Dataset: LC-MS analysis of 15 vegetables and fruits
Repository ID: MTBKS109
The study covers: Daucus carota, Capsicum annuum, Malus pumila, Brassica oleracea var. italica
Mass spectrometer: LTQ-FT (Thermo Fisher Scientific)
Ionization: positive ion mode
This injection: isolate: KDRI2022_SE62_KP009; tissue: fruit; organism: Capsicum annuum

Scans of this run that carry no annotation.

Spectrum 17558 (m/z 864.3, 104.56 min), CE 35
[
(251.1,79)
(266.9,234)
(281.0,424)
(325.0,93)
(327.1,79)
(341.0,421)
(355.1,1000)
(371.0,386)
(415.0,80)
(429.1,275)
(445.0,320)
(502.9,137)
(814.5,88)
(845.5,53)
]

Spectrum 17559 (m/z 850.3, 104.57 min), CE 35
[
(281.0,633)
(355.1,1000)
(429.1,529)
(445.0,378)
(751.5,272)
(783.5,442)
(787.4,302)
(791.4,381)
(801.4,448)
(814.8,854)
(815.7,650)
(832.5,463)
(833.1,275)
(850.6,499)
]

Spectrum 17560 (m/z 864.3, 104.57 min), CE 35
[
(251.0,140)
(267.0,287)
(281.0,473)
(282.1,112)
(324.9,98)
(341.0,367)
(355.1,1000)
(356.1,360)
(370.9,317)
(429.0,259)
(430.0,124)
(444.9,266)
(503.0,159)
(814.6,106)
]

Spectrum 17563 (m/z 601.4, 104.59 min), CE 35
[
(208.9,65)
(222.2,62)
(273.2,134)
(274.2,164)
(275.2,61)
(428.2,88)
(430.3,73)
(431.3,208)
(445.4,97)
(446.3,233)
(491.3,75)
(527.3,117)
(582.7,255)
(583.5,1000)
]

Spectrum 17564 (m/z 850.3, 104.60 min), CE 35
[
(281.0,552)
(282.2,287)
(355.1,906)
(445.7,375)
(446.4,367)
(517.6,262)
(542.3,435)
(693.3,291)
(783.3,572)
(790.9,350)
(801.7,1000)
(814.8,400)
(818.8,336)
(832.6,555)
]

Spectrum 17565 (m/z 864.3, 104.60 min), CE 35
[
(251.0,121)
(265.1,95)
(267.0,278)
(281.1,483)
(325.0,119)
(341.1,203)
(355.1,1000)
(356.0,279)
(370.9,362)
(372.1,91)
(429.0,281)
(444.9,322)
(502.9,256)
(814.6,98)
]

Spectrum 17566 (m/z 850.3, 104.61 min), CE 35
[
(267.1,380)
(269.1,443)
(281.0,456)
(355.1,902)
(356.4,459)
(446.9,361)
(548.3,360)
(715.8,619)
(719.5,397)
(763.5,450)
(784.8,863)
(802.1,862)
(815.6,1000)
(833.8,890)
]

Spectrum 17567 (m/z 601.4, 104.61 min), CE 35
[
(225.1,75)
(259.8,77)
(276.2,111)
(289.3,74)
(376.4,121)
(387.2,93)
(430.7,113)
(432.4,110)
(433.5,107)
(504.7,116)
(552.7,99)
(566.5,135)
(570.9,122)
(584.4,1000)
]

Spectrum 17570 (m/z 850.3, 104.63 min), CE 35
[
(355.1,1000)
(356.1,358)
(429.7,263)
(444.9,448)
(505.0,446)
(760.7,296)
(774.4,494)
(777.2,307)
(802.5,263)
(805.9,457)
(816.0,508)
(816.9,270)
(833.5,621)
(834.7,688)
]

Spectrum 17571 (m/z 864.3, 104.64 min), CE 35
[
(266.9,217)
(281.0,468)
(282.0,179)
(341.1,314)
(342.1,288)
(355.1,1000)
(356.0,571)
(357.0,303)
(370.9,331)
(372.0,232)
(428.9,220)
(430.0,173)
(444.9,256)
(446.0,281)
]

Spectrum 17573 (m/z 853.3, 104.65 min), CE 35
[
(281.0,574)
(339.2,445)
(575.4,326)
(591.6,308)
(690.5,644)
(702.3,313)
(763.0,351)
(771.6,508)
(785.2,1000)
(792.7,409)
(795.9,448)
(803.7,322)
(834.9,497)
(853.1,970)
]

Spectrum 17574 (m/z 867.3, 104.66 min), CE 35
[
(267.0,285)
(281.1,415)
(282.1,310)
(342.2,272)
(355.1,1000)
(356.0,757)
(357.1,729)
(371.0,292)
(373.0,383)
(431.0,311)
(445.0,305)
(447.0,311)
(505.0,286)
(816.4,344)
]

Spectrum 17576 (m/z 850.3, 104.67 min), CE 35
[
(266.9,389)
(273.2,398)
(340.9,395)
(355.1,778)
(356.2,606)
(371.0,482)
(441.2,412)
(760.8,478)
(784.8,412)
(791.4,525)
(802.5,604)
(816.0,457)
(816.9,1000)
(833.7,500)
]

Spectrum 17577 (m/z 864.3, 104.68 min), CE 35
[
(251.0,177)
(267.0,356)
(281.1,393)
(282.1,226)
(341.0,210)
(355.0,1000)
(356.0,718)
(357.0,205)
(370.9,365)
(372.0,307)
(430.1,297)
(444.9,259)
(446.0,369)
(815.5,176)
]

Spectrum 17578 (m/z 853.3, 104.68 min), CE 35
[
(250.2,359)
(355.3,1000)
(507.8,298)
(530.9,436)
(577.8,500)
(671.5,549)
(743.7,280)
(778.3,427)
(785.6,279)
(802.5,406)
(816.5,937)
(818.0,429)
(821.3,346)
(853.0,918)
]

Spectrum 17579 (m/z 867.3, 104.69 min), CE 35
[
(267.1,316)
(269.0,460)
(281.2,442)
(283.1,338)
(341.1,411)
(355.0,1000)
(356.0,879)
(357.1,991)
(371.0,424)
(372.1,376)
(429.1,301)
(431.0,315)
(445.1,289)
(817.3,423)
]

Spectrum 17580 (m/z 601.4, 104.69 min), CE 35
[
(207.1,137)
(261.1,113)
(274.2,92)
(312.3,90)
(318.4,135)
(431.4,127)
(444.7,109)
(445.5,121)
(446.5,166)
(460.2,108)
(491.4,82)
(508.6,82)
(533.4,81)
(583.3,1000)
]

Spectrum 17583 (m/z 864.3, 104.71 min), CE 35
[
(267.0,304)
(281.0,434)
(282.0,209)
(341.0,292)
(355.1,1000)
(356.1,519)
(357.0,219)
(371.0,314)
(371.9,258)
(429.1,156)
(430.0,199)
(445.1,201)
(446.0,133)
(815.4,127)
]

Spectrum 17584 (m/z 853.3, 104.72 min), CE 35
[
(281.1,677)
(355.2,979)
(355.9,406)
(390.6,469)
(431.0,576)
(685.5,430)
(733.4,352)
(747.7,503)
(785.3,660)
(804.8,363)
(816.8,798)
(817.4,508)
(834.6,615)
(853.5,1000)
]

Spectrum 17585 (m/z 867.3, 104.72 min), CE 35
[
(267.1,400)
(281.1,416)
(283.0,305)
(341.1,252)
(355.0,1000)
(356.0,690)
(357.0,707)
(370.9,240)
(373.0,323)
(429.0,263)
(430.1,368)
(431.1,250)
(447.0,309)
(816.6,336)
]

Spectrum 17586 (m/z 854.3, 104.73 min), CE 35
[
(343.1,916)
(358.1,664)
(571.1,631)
(663.2,642)
(679.8,642)
(689.7,984)
(724.5,586)
(726.5,920)
(768.3,785)
(786.5,984)
(804.3,718)
(817.5,663)
(835.4,1000)
(836.9,641)
]

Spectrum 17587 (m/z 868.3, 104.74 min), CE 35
[
(281.1,534)
(282.1,407)
(355.1,757)
(356.2,734)
(357.0,1000)
(358.2,611)
(359.2,386)
(371.0,480)
(430.2,339)
(444.9,359)
(446.1,541)
(520.9,326)
(817.8,550)
(818.6,660)
]

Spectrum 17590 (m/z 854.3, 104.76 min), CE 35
[
(298.8,514)
(355.2,321)
(529.5,303)
(648.3,361)
(695.9,315)
(726.8,356)
(747.2,340)
(780.2,315)
(786.6,485)
(795.5,954)
(804.5,377)
(819.8,451)
(835.5,1000)
(836.4,467)
]

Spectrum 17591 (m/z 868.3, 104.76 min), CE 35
[
(267.2,353)
(269.1,354)
(281.1,514)
(283.1,427)
(284.2,483)
(355.1,468)
(356.1,835)
(357.2,1000)
(358.1,874)
(359.3,329)
(372.0,514)
(373.1,550)
(430.9,412)
(818.6,373)
]

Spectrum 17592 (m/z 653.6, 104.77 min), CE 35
[
(201.0,242)
(215.0,242)
(219.1,157)
(229.0,154)
(355.2,283)
(369.3,234)
(383.3,1000)
(389.3,155)
(401.3,285)
(593.5,151)
(604.5,205)
(634.8,544)
(635.6,516)
(636.5,152)
]

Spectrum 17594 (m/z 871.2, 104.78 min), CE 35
[
(356.2,518)
(357.2,530)
(358.1,515)
(359.1,529)
(402.9,550)
(447.8,475)
(652.6,384)
(696.5,428)
(784.4,522)
(813.0,436)
(821.4,524)
(827.1,591)
(842.2,426)
(853.1,1000)
]

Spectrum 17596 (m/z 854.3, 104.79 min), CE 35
[
(345.2,325)
(355.0,448)
(609.4,387)
(633.4,316)
(683.5,339)
(705.1,337)
(725.7,361)
(776.5,387)
(779.5,703)
(795.8,327)
(818.2,1000)
(835.6,451)
(836.5,448)
(854.6,408)
]

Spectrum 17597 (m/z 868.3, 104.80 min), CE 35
[
(267.0,455)
(269.0,425)
(281.1,659)
(283.2,444)
(341.0,363)
(343.0,707)
(355.2,703)
(356.1,750)
(357.1,1000)
(358.2,591)
(371.0,438)
(372.4,444)
(447.1,626)
(817.5,405)
]

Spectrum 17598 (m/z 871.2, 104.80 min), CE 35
[
(268.2,420)
(283.0,1000)
(359.1,203)
(373.2,201)
(507.1,526)
(683.7,235)
(723.4,227)
(785.4,209)
(803.3,785)
(820.6,409)
(834.5,220)
(836.8,256)
(852.4,275)
(853.7,466)
]

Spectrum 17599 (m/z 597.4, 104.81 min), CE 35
[
(277.3,199)
(312.2,326)
(365.2,225)
(378.3,165)
(391.6,264)
(430.3,253)
(445.3,504)
(518.3,372)
(531.3,315)
(542.3,314)
(566.3,218)
(567.4,340)
(579.7,535)
(580.7,1000)
]

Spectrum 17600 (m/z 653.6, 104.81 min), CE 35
[
(201.0,187)
(215.0,111)
(219.0,153)
(283.2,106)
(319.2,125)
(333.3,104)
(355.2,131)
(369.2,146)
(383.3,1000)
(401.2,198)
(604.0,114)
(617.7,181)
(634.8,319)
(635.6,438)
]

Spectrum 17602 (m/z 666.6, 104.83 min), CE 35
[
(326.3,132)
(336.4,159)
(393.6,152)
(580.7,133)
(581.9,143)
(585.7,141)
(598.7,137)
(599.5,163)
(603.5,141)
(617.3,728)
(634.3,372)
(635.4,682)
(648.8,1000)
(650.8,158)
]

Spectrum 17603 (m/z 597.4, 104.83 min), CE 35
[
(311.2,216)
(312.2,303)
(365.3,245)
(377.2,152)
(378.2,164)
(430.3,282)
(444.2,153)
(445.5,185)
(518.3,278)
(531.5,192)
(556.4,176)
(567.0,491)
(579.7,998)
(580.5,1000)
]

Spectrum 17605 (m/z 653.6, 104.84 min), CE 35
[
(201.0,177)
(215.1,136)
(219.0,223)
(313.3,151)
(333.3,167)
(355.2,187)
(369.4,151)
(383.3,1000)
(389.3,137)
(401.3,303)
(603.9,159)
(604.6,157)
(635.0,128)
(635.6,455)
]

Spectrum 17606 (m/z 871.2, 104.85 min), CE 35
[
(284.9,567)
(309.4,476)
(310.0,504)
(356.1,529)
(356.9,859)
(359.2,833)
(372.8,1000)
(432.9,502)
(729.3,471)
(785.8,647)
(786.5,515)
(797.1,895)
(809.0,727)
(852.6,703)
]

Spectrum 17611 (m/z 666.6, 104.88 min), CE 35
[
(288.1,80)
(342.3,81)
(360.3,94)
(431.1,121)
(592.5,87)
(599.3,202)
(603.6,155)
(606.5,98)
(616.3,78)
(617.3,832)
(635.0,408)
(635.6,176)
(648.5,1000)
(650.2,100)
]

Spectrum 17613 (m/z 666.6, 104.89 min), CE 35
[
(287.1,349)
(311.2,235)
(387.5,216)
(425.1,237)
(455.1,206)
(535.2,248)
(593.4,267)
(603.7,230)
(618.0,562)
(618.7,358)
(631.5,291)
(648.9,971)
(649.5,1000)
(650.5,188)
]

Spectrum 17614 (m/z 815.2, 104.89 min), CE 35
[
(402.5,387)
(469.4,613)
(471.7,341)
(477.2,427)
(520.6,333)
(591.2,347)
(652.6,1000)
(664.5,287)
(712.6,340)
(729.6,364)
(747.3,587)
(771.4,302)
(796.6,618)
(797.6,294)
]

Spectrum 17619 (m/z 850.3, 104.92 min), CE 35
[
(249.0,189)
(281.0,415)
(341.1,261)
(355.1,1000)
(429.0,350)
(502.9,215)
(576.2,176)
(789.5,381)
(791.0,206)
(806.4,153)
(813.3,333)
(814.6,577)
(831.5,323)
(832.6,253)
]

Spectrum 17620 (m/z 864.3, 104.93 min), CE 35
[
(251.0,102)
(267.0,324)
(281.0,433)
(285.0,59)
(297.0,67)
(325.0,166)
(327.0,60)
(341.1,343)
(355.1,1000)
(371.0,347)
(429.1,359)
(445.0,381)
(502.9,126)
(814.6,93)
]

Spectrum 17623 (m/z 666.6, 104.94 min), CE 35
[
(311.6,150)
(589.5,174)
(599.3,495)
(602.6,157)
(603.5,161)
(610.3,153)
(617.4,1000)
(620.9,161)
(625.4,146)
(631.5,146)
(632.5,142)
(635.3,399)
(648.6,835)
(649.9,153)
]

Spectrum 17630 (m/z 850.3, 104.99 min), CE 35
[
(267.0,221)
(281.1,319)
(355.0,1000)
(370.8,153)
(428.9,282)
(444.7,207)
(503.1,192)
(520.3,239)
(661.4,163)
(747.2,159)
(782.5,156)
(814.6,717)
(831.5,389)
(832.6,238)
]

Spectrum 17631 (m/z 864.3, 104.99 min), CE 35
[
(251.0,96)
(267.0,223)
(281.0,400)
(296.9,47)
(325.1,153)
(341.0,245)
(355.0,1000)
(371.0,391)
(415.1,64)
(429.0,253)
(445.0,250)
(502.9,142)
(518.9,40)
(814.5,84)
]

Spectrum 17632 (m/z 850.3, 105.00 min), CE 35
[
(281.0,281)
(355.0,1000)
(356.2,209)
(429.2,281)
(503.0,251)
(503.8,209)
(576.8,292)
(747.5,238)
(801.4,561)
(814.6,718)
(815.6,323)
(819.2,284)
(832.6,287)
(833.4,246)
]

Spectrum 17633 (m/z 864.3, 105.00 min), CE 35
[
(248.9,58)
(251.0,87)
(267.0,239)
(281.1,404)
(325.1,92)
(341.0,245)
(355.0,1000)
(356.1,105)
(371.0,305)
(429.0,289)
(445.0,270)
(502.9,165)
(814.7,83)
(815.8,61)
]

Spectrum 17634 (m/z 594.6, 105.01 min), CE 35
[
(330.3,99)
(576.6,1000)
(577.6,111)
]

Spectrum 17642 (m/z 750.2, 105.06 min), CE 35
[
(337.0,207)
(477.5,1000)
]

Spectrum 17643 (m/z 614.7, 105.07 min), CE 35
[
(268.9,285)
(356.0,761)
(357.3,348)
(359.1,734)
(453.5,1000)
(570.4,453)
]

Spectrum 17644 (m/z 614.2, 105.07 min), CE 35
[
(203.5,227)
(221.3,140)
(269.1,268)
(308.5,225)
(353.3,401)
(355.3,169)
(356.0,409)
(357.1,1000)
(358.0,352)
(422.2,268)
(580.8,254)
(597.2,367)
]

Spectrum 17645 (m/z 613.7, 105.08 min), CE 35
[
(201.0,95)
(221.0,88)
(223.2,108)
(267.1,1000)
(268.1,265)
(273.1,120)
(284.0,479)
(356.2,487)
(357.2,613)
(358.5,89)
(359.1,860)
(374.4,83)
(494.6,272)
(596.6,244)
]

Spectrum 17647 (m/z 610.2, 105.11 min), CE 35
[
(221.0,70)
(267.0,163)
(281.0,89)
(355.0,1000)
(370.9,38)
]

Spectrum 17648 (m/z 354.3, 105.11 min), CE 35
[
(295.1,72)
(313.2,1000)
(331.0,513)
]

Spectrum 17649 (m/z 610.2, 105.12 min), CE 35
[
(267.2,193)
(268.1,146)
(281.1,54)
(355.0,599)
(356.0,1000)
(371.0,46)
(372.1,158)
(433.0,53)
(466.1,44)
(490.1,63)
(565.1,42)
(575.6,38)
(584.6,50)
(593.4,45)
]

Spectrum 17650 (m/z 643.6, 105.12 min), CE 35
[
(335.4,284)
(371.3,258)
(389.2,262)
(391.3,490)
(406.2,322)
(444.1,413)
(481.1,386)
(513.6,605)
(580.0,761)
(611.9,326)
(615.2,647)
(616.4,426)
(625.1,1000)
(626.4,602)
]

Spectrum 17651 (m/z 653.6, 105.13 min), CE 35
[
(204.9,307)
(233.1,314)
(356.2,1000)
(383.0,406)
(451.8,412)
(466.7,351)
(516.8,408)
(540.8,313)
(542.3,270)
(556.3,711)
(609.7,315)
(613.2,746)
(627.2,267)
(635.9,710)
]

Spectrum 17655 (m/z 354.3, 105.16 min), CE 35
[
(267.0,56)
(295.2,42)
(313.1,1000)
(314.0,33)
(331.0,400)
(336.1,37)
]

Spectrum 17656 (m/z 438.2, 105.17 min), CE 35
[
(192.9,158)
(197.9,162)
(281.8,192)
(284.2,137)
(365.9,149)
(378.2,166)
(382.0,144)
(396.4,138)
(397.0,339)
(410.2,191)
(411.1,142)
(417.1,474)
(420.0,1000)
(426.1,285)
]

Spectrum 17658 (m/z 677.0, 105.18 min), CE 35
[
(242.4,291)
(253.0,308)
(332.4,249)
(353.3,149)
(376.2,457)
(408.1,308)
(605.9,667)
(615.0,116)
(630.9,424)
(653.4,91)
(655.3,66)
(658.7,1000)
(676.9,200)
]

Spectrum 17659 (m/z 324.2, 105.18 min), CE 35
[
(233.9,88)
(268.1,1000)
(288.0,87)
(305.9,42)
]

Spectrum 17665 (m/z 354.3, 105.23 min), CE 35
[
(266.9,43)
(295.2,61)
(313.1,1000)
(314.0,51)
(331.0,419)
(333.5,35)
(336.1,49)
]
